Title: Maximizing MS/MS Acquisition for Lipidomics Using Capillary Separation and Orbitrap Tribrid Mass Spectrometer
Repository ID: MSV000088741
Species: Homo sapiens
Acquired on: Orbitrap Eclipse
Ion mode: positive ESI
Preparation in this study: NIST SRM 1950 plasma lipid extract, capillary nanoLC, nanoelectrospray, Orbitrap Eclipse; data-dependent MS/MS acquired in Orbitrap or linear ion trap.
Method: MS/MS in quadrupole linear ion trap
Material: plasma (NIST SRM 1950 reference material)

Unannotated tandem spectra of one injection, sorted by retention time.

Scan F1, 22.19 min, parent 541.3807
mz 59.9631 intens 7; mz 83.0611 intens 2; mz 85.0100 intens 40; mz 86.0130 intens 7; mz 340.3260 intens 3; mz 341.3451 intens 8; mz 373.1960 intens 9; mz 429.3650 intens 100; mz 482.4720 intens 12; mz 485.3550 intens 86

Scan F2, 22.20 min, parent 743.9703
mz 97.0281 intens 18; mz 184.1910 intens 51; mz 240.2060 intens 18; mz 266.3090 intens 21; mz 355.0161 intens 32; mz 412.6861 intens 32; mz 413.0230 intens 24; mz 426.9620 intens 17; mz 427.7031 intens 54; mz 428.7870 intens 15; mz 454.9130 intens 37; mz 469.9020 intens 32; mz 489.8210 intens 58; mz 490.5760 intens 28; mz 494.7791 intens 17; mz 496.6050 intens 19; mz 497.0140 intens 26; mz 512.0511 intens 53; mz 534.0680 intens 28; mz 538.7061 intens 31; mz 539.0500 intens 63; mz 560.3860 intens 17; mz 578.8220 intens 18; mz 618.2841 intens 18; mz 620.8370 intens 100; mz 659.2371 intens 14; mz 660.0211 intens 17; mz 684.4200 intens 18

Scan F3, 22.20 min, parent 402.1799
mz 73.0440 intens 16; mz 91.0270 intens 11; mz 95.1040 intens 7; mz 98.9781 intens 100; mz 100.0330 intens 34; mz 123.0760 intens 7; mz 129.0211 intens 13; mz 148.9580 intens 16; mz 150.0360 intens 13; mz 166.9580 intens 26; mz 167.8820 intens 7; mz 171.0611 intens 19; mz 185.0790 intens 10; mz 221.1740 intens 31; mz 221.9890 intens 35; mz 225.0690 intens 67; mz 226.0480 intens 78; mz 227.0401 intens 14; mz 228.0631 intens 12; mz 239.1600 intens 33; mz 240.0470 intens 42; mz 291.0491 intens 15; mz 295.0730 intens 16; mz 296.0090 intens 66; mz 299.1440 intens 13; mz 300.0090 intens 33; mz 314.0561 intens 24; mz 347.2120 intens 20

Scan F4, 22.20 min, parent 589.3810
mz 142.0090 intens 5; mz 143.0610 intens 2; mz 430.4800 intens 5; mz 477.3770 intens 16; mz 515.3840 intens 2; mz 533.3701 intens 100; mz 534.1140 intens 2; mz 571.3540 intens 4

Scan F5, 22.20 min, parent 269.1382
mz 42.9060 intens 12; mz 55.9550 intens 5; mz 56.9611 intens 100; mz 69.0760 intens 8; mz 71.0360 intens 61; mz 82.9720 intens 11; mz 83.9860 intens 5; mz 85.0911 intens 24; mz 86.0870 intens 9; mz 95.1130 intens 5; mz 98.0830 intens 4; mz 99.1251 intens 31; mz 100.0561 intens 33; mz 103.0620 intens 8; mz 121.1060 intens 7; mz 133.1141 intens 6; mz 150.1361 intens 6; mz 150.9661 intens 4; mz 153.9961 intens 9; mz 157.9360 intens 15; mz 167.9170 intens 8; mz 197.1301 intens 6; mz 199.9231 intens 4; mz 217.1070 intens 4; mz 223.9701 intens 5; mz 228.0620 intens 17; mz 242.0821 intens 8; mz 253.0680 intens 6

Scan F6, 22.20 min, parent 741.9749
mz 184.1971 intens 15; mz 277.0730 intens 11; mz 300.2300 intens 12; mz 313.2150 intens 12; mz 373.0810 intens 8; mz 410.4310 intens 18; mz 410.7710 intens 27; mz 428.1270 intens 20; mz 452.8850 intens 33; mz 453.3120 intens 16; mz 458.9280 intens 13; mz 467.7150 intens 28; mz 475.2231 intens 11; mz 481.8240 intens 8; mz 482.6670 intens 12; mz 488.8970 intens 13; mz 490.1541 intens 12; mz 494.9950 intens 38; mz 509.8020 intens 63; mz 510.1380 intens 12; mz 524.0151 intens 27; mz 534.5811 intens 15; mz 537.0020 intens 100; mz 576.8090 intens 23; mz 599.5340 intens 9; mz 605.9850 intens 8; mz 618.9431 intens 55; mz 696.4690 intens 9

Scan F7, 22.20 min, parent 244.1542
mz 52.9511 intens 3; mz 54.9710 intens 67; mz 68.9890 intens 4; mz 72.9781 intens 25; mz 83.0691 intens 100; mz 102.9640 intens 3; mz 107.1240 intens 3; mz 111.0331 intens 3; mz 112.0180 intens 6; mz 114.1370 intens 3; mz 115.0310 intens 3; mz 116.8700 intens 4; mz 121.1180 intens 5; mz 126.9741 intens 3; mz 132.0251 intens 3; mz 133.9130 intens 3; mz 155.0800 intens 3; mz 157.8950 intens 4; mz 160.0350 intens 23; mz 161.9630 intens 3; mz 170.0261 intens 4; mz 177.9550 intens 4; mz 185.9020 intens 5; mz 188.0941 intens 12; mz 198.1571 intens 4; mz 202.0590 intens 3; mz 216.0060 intens 9; mz 225.9670 intens 4

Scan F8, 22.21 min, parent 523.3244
mz 83.0070 intens 3; mz 104.0530 intens 58; mz 105.0981 intens 15; mz 109.1370 intens 3; mz 123.0220 intens 7; mz 125.0250 intens 4; mz 134.8680 intens 3; mz 159.0740 intens 4; mz 180.9631 intens 4; mz 184.0300 intens 85; mz 185.0710 intens 21; mz 221.2390 intens 3; mz 228.2370 intens 4; mz 295.1711 intens 3; mz 300.9741 intens 3; mz 340.2851 intens 5; mz 365.2661 intens 19; mz 381.2630 intens 16; mz 382.3130 intens 3; mz 403.2040 intens 16; mz 411.0701 intens 3; mz 419.0740 intens 3; mz 463.3330 intens 100; mz 463.7640 intens 5; mz 467.5221 intens 7; mz 477.2020 intens 3; mz 487.5030 intens 7; mz 505.4570 intens 22

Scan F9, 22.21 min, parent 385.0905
mz 54.9480 intens 4; mz 56.9350 intens 2; mz 72.9761 intens 15; mz 80.9790 intens 4; mz 83.0571 intens 3; mz 91.0711 intens 17; mz 97.0681 intens 2; mz 99.0250 intens 18; mz 101.0360 intens 5; mz 102.0721 intens 8; mz 109.1430 intens 3; mz 111.1470 intens 3; mz 123.0630 intens 5; mz 148.9680 intens 17; mz 159.9100 intens 3; mz 167.0090 intens 17; mz 221.1691 intens 36; mz 224.9771 intens 100; mz 226.9581 intens 17; mz 239.0110 intens 47; mz 281.0180 intens 4; mz 282.9590 intens 2; mz 295.0620 intens 15; mz 298.9791 intens 24; mz 313.1160 intens 6; mz 334.9801 intens 3; mz 356.7881 intens 42; mz 367.4140 intens 6

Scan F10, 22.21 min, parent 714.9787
mz 355.6620 intens 33; mz 356.0891 intens 24; mz 382.7910 intens 12; mz 383.8151 intens 98; mz 397.7581 intens 11; mz 398.7440 intens 38; mz 399.7491 intens 20; mz 424.9390 intens 12; mz 425.8370 intens 96; mz 440.8060 intens 23; mz 441.3250 intens 9; mz 466.8181 intens 9; mz 467.8351 intens 91; mz 482.9570 intens 18; mz 508.8610 intens 11; mz 509.9360 intens 100; mz 513.8970 intens 42; mz 514.8850 intens 11; mz 525.9870 intens 14; mz 540.9080 intens 9; mz 541.8171 intens 24; mz 542.3200 intens 11; mz 563.0291 intens 21; mz 563.8480 intens 12; mz 577.9261 intens 71; mz 590.9611 intens 22; mz 604.9540 intens 34; mz 605.4420 intens 11

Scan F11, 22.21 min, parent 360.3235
mz 57.0060 intens 34; mz 68.9761 intens 14; mz 71.0810 intens 18; mz 81.0341 intens 22; mz 95.0010 intens 22; mz 97.0340 intens 23; mz 109.0941 intens 20; mz 121.0321 intens 11; mz 128.9880 intens 36; mz 137.1221 intens 21; mz 143.0430 intens 10; mz 151.1270 intens 13; mz 163.0741 intens 20; mz 179.1151 intens 10; mz 185.1361 intens 25; mz 189.0461 intens 12; mz 193.0570 intens 14; mz 199.1341 intens 12; mz 212.9750 intens 17; mz 215.0551 intens 22; mz 229.0400 intens 100; mz 249.0450 intens 14; mz 278.9651 intens 14; mz 295.2520 intens 11; mz 301.1440 intens 24; mz 305.0800 intens 90; mz 343.0870 intens 20; mz 343.7140 intens 11

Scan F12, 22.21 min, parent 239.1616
mz 54.9070 intens 9; mz 57.0490 intens 28; mz 58.9860 intens 12; mz 66.9971 intens 5; mz 68.9531 intens 8; mz 71.0300 intens 11; mz 73.0090 intens 34; mz 81.1100 intens 10; mz 89.0110 intens 35; mz 91.0890 intens 67; mz 95.0320 intens 21; mz 105.0170 intens 30; mz 107.0270 intens 5; mz 109.0850 intens 17; mz 111.0070 intens 6; mz 119.1140 intens 14; mz 123.0401 intens 23; mz 133.1471 intens 11; mz 136.9620 intens 9; mz 151.0591 intens 4; mz 161.0361 intens 7; mz 163.0700 intens 15; mz 165.0310 intens 9; mz 167.0280 intens 5; mz 183.1970 intens 5; mz 193.1870 intens 8; mz 211.1320 intens 5; mz 221.0531 intens 100

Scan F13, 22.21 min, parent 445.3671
mz 56.9290 intens 24; mz 69.0710 intens 27; mz 70.9960 intens 36; mz 73.0120 intens 24; mz 81.0660 intens 20; mz 91.0461 intens 17; mz 95.1290 intens 19; mz 109.1441 intens 17; mz 111.0670 intens 23; mz 121.1401 intens 13; mz 123.1391 intens 17; mz 135.0681 intens 13; mz 139.0941 intens 73; mz 149.0540 intens 36; mz 163.1011 intens 21; mz 165.0520 intens 31; mz 167.0670 intens 20; mz 185.1021 intens 25; mz 186.1270 intens 17; mz 193.0540 intens 19; mz 203.1181 intens 100; mz 204.1581 intens 58; mz 289.2280 intens 14; mz 307.3191 intens 31; mz 340.9920 intens 15; mz 358.9220 intens 92; mz 417.4070 intens 12; mz 427.3920 intens 12

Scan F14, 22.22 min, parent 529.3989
mz 59.9451 intens 3; mz 67.0760 intens 2; mz 81.0351 intens 3; mz 87.1040 intens 2; mz 87.9650 intens 2; mz 97.1010 intens 3; mz 104.0690 intens 65; mz 105.1350 intens 26; mz 109.0070 intens 3; mz 111.0981 intens 3; mz 127.1270 intens 3; mz 184.0940 intens 100; mz 185.0350 intens 26; mz 361.1500 intens 2; mz 362.3670 intens 5; mz 369.3091 intens 34; mz 417.3090 intens 24; mz 417.8960 intens 3; mz 418.3150 intens 88; mz 431.0970 intens 3; mz 459.3490 intens 3; mz 470.4061 intens 3; mz 473.3661 intens 11; mz 474.3410 intens 74; mz 512.3740 intens 34; mz 513.2411 intens 4

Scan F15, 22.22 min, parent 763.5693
mz 86.0160 intens 3; mz 97.1260 intens 3; mz 109.0460 intens 4; mz 123.1330 intens 3; mz 184.0510 intens 32; mz 184.9410 intens 6; mz 234.9850 intens 2; mz 301.3550 intens 2; mz 317.1301 intens 5; mz 321.8401 intens 2; mz 333.1581 intens 2; mz 334.9940 intens 3; mz 336.1640 intens 3; mz 337.1671 intens 7; mz 338.2230 intens 3; mz 346.1901 intens 2; mz 365.1300 intens 5; mz 421.2840 intens 10; mz 449.8970 intens 2; mz 469.2740 intens 5; mz 471.1690 intens 2; mz 507.5060 intens 2; mz 622.5660 intens 30; mz 643.5890 intens 42; mz 703.5850 intens 100; mz 704.1640 intens 3; mz 717.5621 intens 3; mz 719.2170 intens 2

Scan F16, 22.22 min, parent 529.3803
mz 86.0660 intens 5; mz 104.0630 intens 78; mz 184.1120 intens 100; mz 346.2930 intens 3; mz 361.2020 intens 6; mz 417.3120 intens 55; mz 469.4080 intens 3; mz 473.2950 intens 38; mz 511.4471 intens 19

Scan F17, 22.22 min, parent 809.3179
mz 70.9320 intens 20; mz 83.0410 intens 3; mz 86.0090 intens 6; mz 114.0911 intens 16; mz 184.1470 intens 100; mz 184.8000 intens 3; mz 185.1941 intens 10; mz 186.0050 intens 4; mz 267.2820 intens 3; mz 275.0620 intens 3; mz 294.8100 intens 3; mz 311.2720 intens 3; mz 366.9060 intens 3; mz 381.0680 intens 4; mz 453.2920 intens 3; mz 520.1310 intens 5; mz 551.1440 intens 4; mz 570.5490 intens 7; mz 605.4810 intens 3; mz 607.6981 intens 3; mz 626.7260 intens 6; mz 635.4271 intens 4; mz 668.4791 intens 4; mz 685.6920 intens 6; mz 747.5560 intens 3; mz 750.4560 intens 3; mz 750.8040 intens 3; mz 791.5880 intens 3

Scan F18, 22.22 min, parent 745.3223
mz 84.9831 intens 5; mz 104.9530 intens 5; mz 123.0800 intens 4; mz 184.0700 intens 100; mz 185.1790 intens 13; mz 226.1001 intens 8; mz 241.2201 intens 7; mz 253.0670 intens 4; mz 286.2450 intens 46; mz 291.1360 intens 5; mz 314.0150 intens 5; mz 411.0750 intens 5; mz 415.3141 intens 7; mz 427.9351 intens 4; mz 442.4201 intens 6; mz 462.0060 intens 4; mz 489.9520 intens 9; mz 490.8280 intens 4; mz 491.1700 intens 15; mz 497.9110 intens 6; mz 539.9180 intens 15; mz 621.7780 intens 18; mz 627.5551 intens 5; mz 640.9880 intens 7; mz 656.5460 intens 4; mz 670.9990 intens 8; mz 728.0350 intens 9; mz 728.5411 intens 5

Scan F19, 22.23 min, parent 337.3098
mz 56.9400 intens 84; mz 69.0360 intens 89; mz 71.0460 intens 24; mz 81.0230 intens 62; mz 83.0390 intens 48; mz 84.9880 intens 60; mz 95.1320 intens 100; mz 97.0280 intens 51; mz 109.0890 intens 73; mz 111.0831 intens 33; mz 121.0360 intens 28; mz 123.0360 intens 59; mz 133.0740 intens 28; mz 135.1680 intens 24; mz 137.1270 intens 46; mz 151.0150 intens 27; mz 161.1060 intens 30; mz 175.0981 intens 48; mz 179.1041 intens 29; mz 189.1640 intens 24; mz 203.1230 intens 34; mz 221.0931 intens 80; mz 231.1430 intens 23; mz 239.0810 intens 34; mz 249.1361 intens 83; mz 277.2030 intens 36; mz 295.3280 intens 20; mz 319.2370 intens 60

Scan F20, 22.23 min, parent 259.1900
mz 54.9250 intens 36; mz 56.9970 intens 44; mz 69.0230 intens 43; mz 70.9141 intens 61; mz 81.0091 intens 20; mz 82.9610 intens 28; mz 95.0031 intens 40; mz 99.0841 intens 37; mz 100.9750 intens 78; mz 105.0231 intens 26; mz 108.9190 intens 38; mz 111.0291 intens 71; mz 121.0031 intens 25; mz 123.0051 intens 100; mz 129.1140 intens 33; mz 132.9740 intens 43; mz 144.9531 intens 23; mz 147.1620 intens 24; mz 149.0230 intens 20; mz 173.0050 intens 23; mz 175.0940 intens 25; mz 184.8140 intens 25; mz 212.9250 intens 19; mz 215.0781 intens 24; mz 216.8541 intens 28; mz 217.1950 intens 32; mz 231.2041 intens 48; mz 240.9250 intens 20

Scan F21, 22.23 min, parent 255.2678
mz 54.9051 intens 55; mz 57.0300 intens 98; mz 66.9910 intens 16; mz 69.0200 intens 76; mz 70.9480 intens 34; mz 81.0970 intens 19; mz 85.0711 intens 27; mz 95.0860 intens 43; mz 97.0981 intens 61; mz 99.0230 intens 27; mz 101.0070 intens 19; mz 109.1160 intens 24; mz 111.1091 intens 40; mz 121.0181 intens 25; mz 135.0360 intens 21; mz 139.0970 intens 14; mz 142.1290 intens 20; mz 148.9440 intens 14; mz 157.0190 intens 23; mz 158.9720 intens 17; mz 171.1070 intens 20; mz 173.0900 intens 26; mz 180.9790 intens 15; mz 185.0281 intens 18; mz 195.0920 intens 42; mz 199.1800 intens 100; mz 212.8340 intens 17; mz 227.2420 intens 19

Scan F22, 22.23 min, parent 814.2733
mz 125.0201 intens 3; mz 184.0741 intens 100; mz 209.2550 intens 3; mz 224.1600 intens 3; mz 228.0191 intens 7; mz 267.0781 intens 4; mz 313.1900 intens 5; mz 314.2680 intens 3; mz 367.7530 intens 6; mz 415.0301 intens 4; mz 449.3330 intens 3; mz 469.2411 intens 5; mz 485.5521 intens 4; mz 495.5621 intens 5; mz 530.3440 intens 4; mz 542.7531 intens 6; mz 543.1420 intens 4; mz 571.0410 intens 5; mz 600.0220 intens 74; mz 621.2080 intens 4; mz 631.3610 intens 6; mz 631.6800 intens 4; mz 642.0700 intens 3; mz 686.5240 intens 4; mz 690.6340 intens 7; mz 700.5560 intens 3; mz 710.1410 intens 3; mz 724.3300 intens 3

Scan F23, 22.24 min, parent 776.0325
mz 86.0990 intens 10; mz 141.9910 intens 13; mz 184.0800 intens 100; mz 239.2230 intens 12; mz 358.7270 intens 24; mz 386.4481 intens 12; mz 386.9671 intens 19; mz 402.8180 intens 25; mz 427.7940 intens 12; mz 428.8300 intens 23; mz 443.6910 intens 16; mz 470.9380 intens 42; mz 484.8560 intens 10; mz 485.8611 intens 38; mz 512.0070 intens 18; mz 512.9050 intens 70; mz 515.8830 intens 15; mz 516.7940 intens 71; mz 517.8010 intens 18; mz 518.1380 intens 11; mz 544.9291 intens 67; mz 554.9230 intens 16; mz 565.9130 intens 12; mz 580.0261 intens 11; mz 580.9960 intens 59; mz 593.9691 intens 21; mz 607.9370 intens 53; mz 718.0181 intens 44

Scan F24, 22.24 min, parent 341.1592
mz 54.9620 intens 16; mz 57.0541 intens 8; mz 68.9520 intens 3; mz 71.0191 intens 5; mz 72.9601 intens 49; mz 81.0260 intens 7; mz 85.0500 intens 6; mz 91.0741 intens 43; mz 95.0430 intens 3; mz 97.1241 intens 3; mz 99.0041 intens 100; mz 109.0461 intens 3; mz 123.1191 intens 2; mz 159.0041 intens 2; mz 162.9880 intens 2; mz 173.1301 intens 2; mz 187.0950 intens 3; mz 225.2281 intens 2; mz 229.0980 intens 3; mz 269.0440 intens 3; mz 285.3490 intens 3; mz 323.2300 intens 3; mz 324.9280 intens 17

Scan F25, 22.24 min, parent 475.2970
mz 56.9400 intens 2; mz 109.0351 intens 2; mz 149.0971 intens 2; mz 167.0431 intens 2; mz 191.1420 intens 2; mz 250.8120 intens 3; mz 307.0970 intens 20; mz 345.1000 intens 3; mz 363.2500 intens 55; mz 419.2600 intens 100; mz 419.9871 intens 3; mz 439.2710 intens 4; mz 457.4010 intens 5

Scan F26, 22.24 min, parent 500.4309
mz 59.0201 intens 8; mz 74.0770 intens 100; mz 102.1041 intens 4; mz 109.0150 intens 5; mz 123.0141 intens 5; mz 127.0760 intens 5; mz 135.0600 intens 3; mz 165.0861 intens 3; mz 185.1920 intens 5; mz 186.8470 intens 4; mz 201.1080 intens 29; mz 203.0200 intens 15; mz 283.0990 intens 3; mz 314.3741 intens 10; mz 319.1160 intens 3; mz 339.2281 intens 22; mz 339.7101 intens 7; mz 359.3711 intens 7; mz 387.2520 intens 4; mz 388.1880 intens 19; mz 443.2531 intens 11; mz 444.2460 intens 73; mz 444.7850 intens 7; mz 447.3871 intens 6; mz 454.3610 intens 3; mz 465.4030 intens 25; mz 465.7910 intens 4; mz 482.2770 intens 5

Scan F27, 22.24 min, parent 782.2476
mz 85.9810 intens 4; mz 184.0750 intens 100; mz 185.0670 intens 21; mz 186.0600 intens 7

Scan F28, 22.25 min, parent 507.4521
mz 80.9330 intens 2; mz 88.0650 intens 16; mz 109.0230 intens 2; mz 123.0551 intens 41; mz 142.0701 intens 100; mz 169.9931 intens 3; mz 195.1490 intens 3; mz 242.9811 intens 8; mz 249.1951 intens 2; mz 258.8641 intens 2; mz 270.8830 intens 4; mz 271.2450 intens 3; mz 315.2991 intens 5; mz 325.0980 intens 2; mz 366.4350 intens 3; mz 377.1340 intens 2; mz 410.9710 intens 2; mz 411.3450 intens 3; mz 447.2960 intens 2; mz 451.2670 intens 4; mz 471.3681 intens 3; mz 489.2621 intens 2

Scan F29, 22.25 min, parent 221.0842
mz 54.9751 intens 2; mz 57.0601 intens 6; mz 69.0040 intens 3; mz 73.0790 intens 21; mz 75.0520 intens 8; mz 80.9420 intens 3; mz 89.0610 intens 2; mz 90.9990 intens 15; mz 93.0871 intens 7; mz 95.0780 intens 4; mz 96.9670 intens 3; mz 99.0890 intens 2; mz 107.0370 intens 3; mz 109.1030 intens 3; mz 121.0390 intens 5; mz 123.0431 intens 4; mz 135.1380 intens 3; mz 138.9910 intens 3; mz 148.8920 intens 100; mz 163.0701 intens 4; mz 165.0151 intens 3; mz 167.1330 intens 2; mz 177.0620 intens 8; mz 181.0160 intens 2; mz 205.0140 intens 3; mz 209.0600 intens 9

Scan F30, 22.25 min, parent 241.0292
mz 54.9370 intens 67; mz 56.9590 intens 100; mz 66.9160 intens 28; mz 69.0240 intens 57; mz 71.0310 intens 48; mz 81.1041 intens 30; mz 83.0930 intens 50; mz 85.0631 intens 29; mz 90.9410 intens 29; mz 93.0291 intens 27; mz 95.0461 intens 46; mz 97.0230 intens 52; mz 105.0810 intens 24; mz 109.0940 intens 52; mz 111.0251 intens 28; mz 113.0280 intens 14; mz 114.0141 intens 28; mz 121.0790 intens 17; mz 143.0801 intens 18; mz 146.9621 intens 14; mz 148.9831 intens 14; mz 157.0330 intens 30; mz 159.0080 intens 19; mz 167.0831 intens 17; mz 181.1950 intens 20; mz 185.0220 intens 48; mz 199.1531 intens 26; mz 223.2041 intens 67

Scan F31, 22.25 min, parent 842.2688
mz 86.0600 intens 7; mz 104.0250 intens 4; mz 124.9420 intens 5; mz 184.0720 intens 94; mz 238.0850 intens 13; mz 262.2961 intens 3; mz 287.1920 intens 3; mz 321.3360 intens 3; mz 411.3370 intens 4; mz 501.3460 intens 2; mz 517.5020 intens 3; mz 543.1990 intens 3; mz 570.9300 intens 4; mz 584.0460 intens 2; mz 584.6350 intens 4; mz 584.9930 intens 11; mz 585.4270 intens 7; mz 587.8290 intens 3; mz 614.0311 intens 100; mz 614.9091 intens 4; mz 625.9691 intens 2; mz 656.5330 intens 5; mz 659.4960 intens 4; mz 686.2391 intens 4; mz 740.4941 intens 3; mz 767.5210 intens 2; mz 783.4720 intens 3; mz 824.3521 intens 7

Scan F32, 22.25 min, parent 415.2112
mz 57.0070 intens 4; mz 69.0540 intens 2; mz 70.9290 intens 4; mz 72.9800 intens 3; mz 74.0700 intens 3; mz 81.0360 intens 3; mz 85.0361 intens 3; mz 91.0210 intens 4; mz 118.8440 intens 5; mz 119.1460 intens 100; mz 120.1060 intens 62; mz 123.1121 intens 3; mz 129.0420 intens 4; mz 133.1300 intens 2; mz 134.9871 intens 2; mz 150.0140 intens 3; mz 150.9790 intens 33; mz 151.9700 intens 13; mz 162.9650 intens 2; mz 177.0570 intens 8; mz 178.0000 intens 6; mz 191.0570 intens 11; mz 192.0341 intens 6; mz 202.1021 intens 3; mz 205.1230 intens 3; mz 206.1151 intens 4; mz 216.0800 intens 3; mz 345.8051 intens 8

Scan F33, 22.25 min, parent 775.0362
mz 184.0990 intens 93; mz 222.0510 intens 11; mz 267.1700 intens 35; mz 268.2940 intens 43; mz 311.1911 intens 14; mz 383.8640 intens 18; mz 398.3051 intens 18; mz 398.7070 intens 14; mz 399.7721 intens 13; mz 424.8381 intens 12; mz 425.7461 intens 60; mz 440.8060 intens 24; mz 460.3290 intens 14; mz 467.7080 intens 73; mz 471.7650 intens 12; mz 482.8391 intens 27; mz 508.8321 intens 11; mz 509.8470 intens 100; mz 513.7070 intens 50; mz 514.7230 intens 16; mz 524.8441 intens 27; mz 525.9600 intens 31; mz 541.7950 intens 56; mz 563.8510 intens 14; mz 577.9531 intens 40; mz 591.1381 intens 20; mz 604.9840 intens 77; mz 715.0051 intens 50

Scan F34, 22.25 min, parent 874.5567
mz 125.0670 intens 3; mz 183.9960 intens 45; mz 299.2271 intens 5; mz 405.2680 intens 12; mz 464.3491 intens 100; mz 482.3951 intens 13; mz 576.3270 intens 21; mz 842.6660 intens 6; mz 856.5330 intens 4

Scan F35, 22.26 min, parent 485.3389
mz 74.0170 intens 3; mz 78.0370 intens 4; mz 81.0200 intens 2; mz 100.0330 intens 7; mz 118.0830 intens 5; mz 123.1490 intens 5; mz 142.0910 intens 100; mz 143.1110 intens 41; mz 156.1410 intens 3; mz 174.1140 intens 54; mz 175.1140 intens 28; mz 311.1820 intens 21; mz 312.3401 intens 44; mz 345.3011 intens 5; mz 373.2980 intens 10; mz 384.3260 intens 4; mz 385.3960 intens 17; mz 425.3451 intens 2; mz 429.3181 intens 45; mz 467.3101 intens 2

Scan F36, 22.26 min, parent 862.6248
mz 183.9660 intens 11; mz 236.2941 intens 6; mz 252.1911 intens 11; mz 264.3101 intens 100; mz 264.7111 intens 3; mz 282.0500 intens 3; mz 282.3510 intens 13; mz 328.1530 intens 3; mz 448.1701 intens 2; mz 490.7180 intens 3; mz 502.5150 intens 14; mz 504.5150 intens 2; mz 520.6080 intens 39; mz 594.4680 intens 3; mz 802.5040 intens 3; mz 844.6840 intens 5

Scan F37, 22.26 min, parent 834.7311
mz 184.0780 intens 33; mz 184.9200 intens 4; mz 186.0340 intens 3; mz 224.1940 intens 8; mz 236.2720 intens 100; mz 252.2340 intens 7; mz 254.2861 intens 11; mz 264.2550 intens 83; mz 282.2711 intens 10; mz 388.3531 intens 5; mz 462.4701 intens 6; mz 469.4311 intens 34; mz 474.5540 intens 17; mz 476.4040 intens 4; mz 492.1690 intens 3; mz 492.5591 intens 72; mz 654.5250 intens 2; mz 816.6820 intens 11

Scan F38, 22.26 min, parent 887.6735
mz 86.0240 intens 3; mz 90.9700 intens 2; mz 147.0191 intens 7; mz 314.1990 intens 3; mz 315.2190 intens 3; mz 337.1990 intens 2; mz 441.3781 intens 100; mz 469.4561 intens 15; mz 597.5931 intens 3; mz 619.5290 intens 32; mz 743.5480 intens 13; mz 802.6520 intens 12; mz 887.6680 intens 31

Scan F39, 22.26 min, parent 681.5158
mz 119.0750 intens 5; mz 184.1431 intens 100; mz 185.1380 intens 51; mz 186.0361 intens 36; mz 187.0080 intens 4; mz 225.0050 intens 2; mz 295.0911 intens 2; mz 314.2081 intens 6; mz 339.2421 intens 3; mz 512.4090 intens 3; mz 513.2940 intens 6; mz 551.3481 intens 3; mz 569.4481 intens 9; mz 603.5320 intens 2; mz 625.3250 intens 5; mz 663.8250 intens 2; mz 681.5250 intens 23

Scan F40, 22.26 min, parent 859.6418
mz 81.0581 intens 4; mz 104.0651 intens 4; mz 135.1701 intens 3; mz 184.0410 intens 44; mz 185.1351 intens 11; mz 256.9751 intens 2; mz 284.3000 intens 3; mz 301.0140 intens 10; mz 314.2691 intens 3; mz 319.0280 intens 2; mz 412.9460 intens 7; mz 413.3320 intens 100; mz 414.2790 intens 3; mz 428.2950 intens 3; mz 438.1580 intens 3; mz 441.1801 intens 5; mz 463.9680 intens 3; mz 469.3671 intens 9; mz 470.0900 intens 2; mz 557.6900 intens 4; mz 599.5250 intens 20; mz 599.9841 intens 4; mz 629.4810 intens 3; mz 657.4781 intens 2; mz 684.7740 intens 3; mz 714.3240 intens 2; mz 715.5390 intens 4; mz 841.6600 intens 6

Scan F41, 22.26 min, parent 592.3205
mz 61.9710 intens 3; mz 70.9231 intens 3; mz 73.9941 intens 3; mz 85.1190 intens 4; mz 97.1080 intens 2; mz 183.9320 intens 7; mz 239.2040 intens 4; mz 285.9351 intens 2; mz 314.3221 intens 100; mz 339.9151 intens 7; mz 536.1690 intens 6; mz 574.7900 intens 3

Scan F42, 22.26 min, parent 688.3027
mz 80.9330 intens 6; mz 86.1200 intens 6; mz 90.9620 intens 8; mz 94.9970 intens 13; mz 96.9980 intens 11; mz 109.0301 intens 6; mz 112.0691 intens 6; mz 132.9831 intens 12; mz 166.1501 intens 6; mz 184.0860 intens 100; mz 185.0930 intens 11; mz 226.9261 intens 6; mz 240.0571 intens 6; mz 266.2540 intens 8; mz 267.0741 intens 9; mz 292.2350 intens 45; mz 298.9821 intens 12; mz 310.1560 intens 13; mz 355.0970 intens 6; mz 356.7661 intens 8; mz 357.1890 intens 14; mz 360.1471 intens 7; mz 360.9420 intens 14; mz 363.0000 intens 7; mz 389.8900 intens 8; mz 390.2310 intens 13; mz 431.9270 intens 11; mz 490.0140 intens 7

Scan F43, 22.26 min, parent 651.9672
mz 104.0630 intens 8; mz 184.1050 intens 26; mz 341.2320 intens 7; mz 355.8650 intens 17; mz 383.9361 intens 26; mz 398.0160 intens 11; mz 398.4680 intens 8; mz 400.0960 intens 6; mz 425.7650 intens 54; mz 440.4470 intens 6; mz 440.9870 intens 13; mz 467.8310 intens 100; mz 469.3420 intens 6; mz 481.6731 intens 8; mz 482.8481 intens 32; mz 499.6041 intens 8; mz 509.9030 intens 84; mz 510.6651 intens 8; mz 513.9520 intens 7; mz 524.9540 intens 48; mz 551.9140 intens 96; mz 552.2560 intens 31; mz 552.7330 intens 10; mz 556.5710 intens 10; mz 583.7170 intens 17; mz 584.0240 intens 11; mz 592.0190 intens 7; mz 633.9990 intens 8

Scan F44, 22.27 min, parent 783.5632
mz 86.0551 intens 5; mz 125.0850 intens 3; mz 184.0710 intens 100; mz 185.0460 intens 30; mz 186.0480 intens 21; mz 186.8701 intens 5; mz 600.4941 intens 3

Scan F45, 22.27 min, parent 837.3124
mz 80.9670 intens 25; mz 96.9820 intens 25; mz 127.9021 intens 27; mz 140.1630 intens 29; mz 184.0350 intens 77; mz 236.2670 intens 37; mz 237.1380 intens 48; mz 264.1841 intens 50; mz 265.0640 intens 33; mz 299.2030 intens 18; mz 389.0531 intens 21; mz 413.1060 intens 28; mz 415.2431 intens 60; mz 427.1851 intens 75; mz 433.1480 intens 100; mz 433.4750 intens 35; mz 438.8950 intens 22; mz 445.1670 intens 19; mz 490.0891 intens 23; mz 493.4801 intens 61; mz 494.4320 intens 38; mz 519.8480 intens 20; mz 539.0520 intens 35; mz 539.4771 intens 19; mz 579.3940 intens 18; mz 587.5721 intens 19; mz 713.4891 intens 50; mz 778.4821 intens 37

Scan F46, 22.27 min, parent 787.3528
mz 86.1050 intens 4; mz 121.0470 intens 2; mz 125.0530 intens 3; mz 140.0631 intens 2; mz 154.2000 intens 3; mz 184.0670 intens 100; mz 185.0330 intens 15; mz 309.2620 intens 5; mz 314.1360 intens 9; mz 617.3591 intens 2; mz 643.5660 intens 3; mz 770.2800 intens 9

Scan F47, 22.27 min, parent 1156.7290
mz 86.0490 intens 6; mz 146.9980 intens 6; mz 264.2950 intens 100; mz 265.2740 intens 98; mz 266.1960 intens 25; mz 274.1010 intens 24; mz 274.8450 intens 7; mz 282.2570 intens 18; mz 284.2790 intens 11; mz 285.2980 intens 5; mz 293.0391 intens 7; mz 493.5851 intens 5; mz 502.5851 intens 4; mz 503.5360 intens 10; mz 505.5240 intens 13; mz 506.1940 intens 7; mz 520.3531 intens 11; mz 521.4820 intens 24; mz 522.4820 intens 40; mz 523.6520 intens 10; mz 637.6921 intens 6; mz 682.4901 intens 7; mz 684.6880 intens 11; mz 700.3520 intens 5; mz 763.5110 intens 5; mz 846.7040 intens 5; mz 847.7600 intens 14; mz 1033.2430 intens 5

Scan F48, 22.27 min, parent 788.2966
mz 71.0650 intens 3; mz 80.9821 intens 5; mz 85.0751 intens 4; mz 86.0210 intens 3; mz 95.1131 intens 9; mz 97.0790 intens 4; mz 123.1230 intens 4; mz 137.1130 intens 3; mz 184.0771 intens 16; mz 266.2570 intens 3; mz 267.1811 intens 100; mz 267.7631 intens 2; mz 292.3190 intens 4; mz 310.3231 intens 58; mz 315.2550 intens 3; mz 605.4720 intens 3; mz 729.4850 intens 3

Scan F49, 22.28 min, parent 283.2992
mz 54.9610 intens 11; mz 56.9911 intens 2; mz 68.9670 intens 2; mz 88.0601 intens 36; mz 142.0800 intens 100

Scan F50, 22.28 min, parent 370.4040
mz 57.0300 intens 52; mz 66.9991 intens 7; mz 69.0440 intens 19; mz 71.0631 intens 20; mz 73.0150 intens 14; mz 82.9920 intens 13; mz 85.0440 intens 24; mz 90.9611 intens 7; mz 97.0320 intens 9; mz 98.9671 intens 11; mz 111.0950 intens 36; mz 125.1411 intens 7; mz 149.0590 intens 79; mz 150.0520 intens 56; mz 165.0490 intens 8; mz 167.0230 intens 72; mz 168.0341 intens 52; mz 227.1401 intens 8; mz 281.1160 intens 7; mz 281.8071 intens 9; mz 282.1130 intens 11; mz 283.9741 intens 8; mz 299.0521 intens 35; mz 300.0530 intens 100; mz 308.3400 intens 20; mz 327.2080 intens 7; mz 328.0780 intens 24; mz 356.8850 intens 36

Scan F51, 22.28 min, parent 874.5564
mz 104.0940 intens 100; mz 105.0611 intens 22; mz 106.1020 intens 4; mz 146.9501 intens 3; mz 163.0160 intens 6; mz 184.0620 intens 58; mz 185.1060 intens 16; mz 185.9950 intens 5; mz 299.2751 intens 5; mz 300.1530 intens 3; mz 301.2411 intens 3; mz 405.2570 intens 6; mz 406.2821 intens 13; mz 407.2820 intens 7; mz 464.2610 intens 46; mz 465.3070 intens 86; mz 466.2701 intens 80; mz 482.2840 intens 3; mz 483.3590 intens 10; mz 484.2211 intens 7; mz 484.5440 intens 4; mz 576.1531 intens 5; mz 577.2731 intens 16; mz 577.7700 intens 3; mz 578.3890 intens 17; mz 599.5430 intens 9; mz 693.4970 intens 12; mz 844.5710 intens 16
